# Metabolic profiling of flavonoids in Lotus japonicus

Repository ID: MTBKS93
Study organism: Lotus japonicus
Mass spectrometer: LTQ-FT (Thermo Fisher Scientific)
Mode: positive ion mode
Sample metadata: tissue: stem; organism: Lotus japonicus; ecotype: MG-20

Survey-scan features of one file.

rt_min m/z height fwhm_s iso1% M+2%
6.36 812.9896 1.3e4 12 28 -
6.36 308.0004 9.1e3 16 - -
6.36 309.9975 8.1e3 7 - -
6.38 1139.6496 1.2e4 16 63 27
6.40 581.0175 1.3e4 6 - -
6.40 349.0446 1.2e4 4 - -
6.40 249.2058 9.3e3 11 - -
6.41 583.0152 1.7e4 6 24 51
6.41 611.1614 8.0e3 4 - -
6.43 379.1209 2.6e4 8 17 -
6.43 374.1655 2.4e4 8 16 -
6.43 395.0948 2.2e4 8 - -
6.43 735.2524 2.0e4 6 33 -
6.43 378.0350 1.3e4 41 24 -
6.43 235.1803 1.1e4 14 - -
6.43 309.9975 8.5e3 18 - -
6.44 686.1320 1.0e4 5 56 38
6.44 249.2058 9.5e3 16 - -
6.44 642.1059 8.5e3 7 53 -
6.46 582.0312 2.8e4 5 20 -
6.46 647.2001 1.1e4 6 - -
6.48 286.1130 9.7e3 8 - -
6.48 291.0685 8.5e3 6 - -
6.50 347.0726 1.3e4 5 - -
6.51 598.0796 1.5e4 6 - -
6.51 599.0787 1.2e4 7 - -
6.51 537.1658 9.7e3 6 - -
6.51 600.0773 9.6e3 5 - -
6.51 584.1005 9.6e3 5 - -
6.55 348.0807 1.2e4 9 - -
6.55 665.1217 9.4e3 4 - -
6.55 677.1112 8.8e3 4 - -
6.55 365.0984 8.2e3 10 - -
6.56 1015.2311 2.2e4 3 - -
6.56 675.1120 1.5e4 5 - -
6.56 783.1297 1.4e4 3 - -
6.58 747.1538 3.1e4 5 - -
6.58 748.1508 2.7e4 5 - -
6.58 739.1592 1.2e4 4 - -
6.58 751.1475 8.0e3 5 - -
6.58 746.1336 7.4e3 5 - -
6.59 717.1940 2.5e4 5 - -
6.59 458.1797 2.2e4 6 25 -
6.59 580.0336 2.2e4 5 - -
6.59 715.6963 1.6e4 4 - -
6.59 545.6396 1.2e4 4 - -
6.59 229.0934 1.0e4 8 - -
6.61 723.1950 1.5e4 5 - -
6.61 788.2175 7.3e3 7 - -
6.64 846.3078 2.7e4 9 34 -
6.64 525.1214 2.5e4 6 21 -
6.64 363.0687 1.6e4 6 - -
6.64 347.0947 1.2e4 7 - -
6.64 486.1816 1.2e4 9 - -
6.64 543.1218 8.5e3 10 - -
6.66 828.2971 2.6e4 7 37 -
6.66 667.2281 1.5e4 6 - -
6.66 261.1016 1.4e4 9 - -
6.66 687.1738 1.4e4 7 - -
6.66 504.1831 1.4e4 7 16 -
6.66 833.2525 1.3e4 7 - -
6.66 416.1761 1.0e4 11 - -
6.66 342.1353 1.0e4 7 - -
6.66 990.3489 9.8e3 7 - -
6.66 1170.4125 9.7e3 8 - -
6.66 811.2707 8.8e3 6 - -
6.66 620.2396 7.4e3 10 - -
6.66 869.2739 7.3e3 12 - -
6.68 705.1843 2.8e4 9 23 -
6.68 487.1655 2.6e4 7 19 -
6.68 851.2629 2.3e4 9 39 -
6.68 690.2138 2.1e4 9 - -
6.68 1026.3704 1.9e4 12 51 -
6.68 1008.3599 1.8e4 8 - -
6.68 289.0915 1.0e4 8 - -
6.68 1188.4225 1.0e4 8 60 -
6.68 505.1761 9.3e3 8 - -
6.68 869.2430 7.4e3 7 - -
6.69 343.1234 1.2e4 7 - -
6.69 446.1866 1.2e4 7 - -
6.69 261.1009 1.0e4 9 20 -
6.69 1013.3147 9.2e3 9 - -
6.69 1031.3255 8.4e3 11 42 -
6.71 308.0004 8.5e3 12 - -
6.71 547.1981 7.8e3 8 - -
6.72 864.3179 8.8e3 11 - -
6.74 568.0518 1.9e4 6 26 48
6.74 566.0544 1.5e4 6 - -
6.74 968.2814 8.1e3 5 57 -
6.76 797.2227 1.2e4 7 82 -
6.76 381.0731 1.2e4 8 - -
6.76 249.2057 1.1e4 6 - -
6.76 626.1645 1.0e4 8 - -
6.76 1057.8112 1.0e4 5 178 -
6.77 886.7537 2.0e4 6 170 -
6.77 715.6964 1.9e4 6 - -
6.77 875.2704 1.7e4 7 67 -
6.77 547.1356 1.5e4 6 - -
6.77 883.2562 1.3e4 7 68 -
6.77 812.9899 9.4e3 8 - -
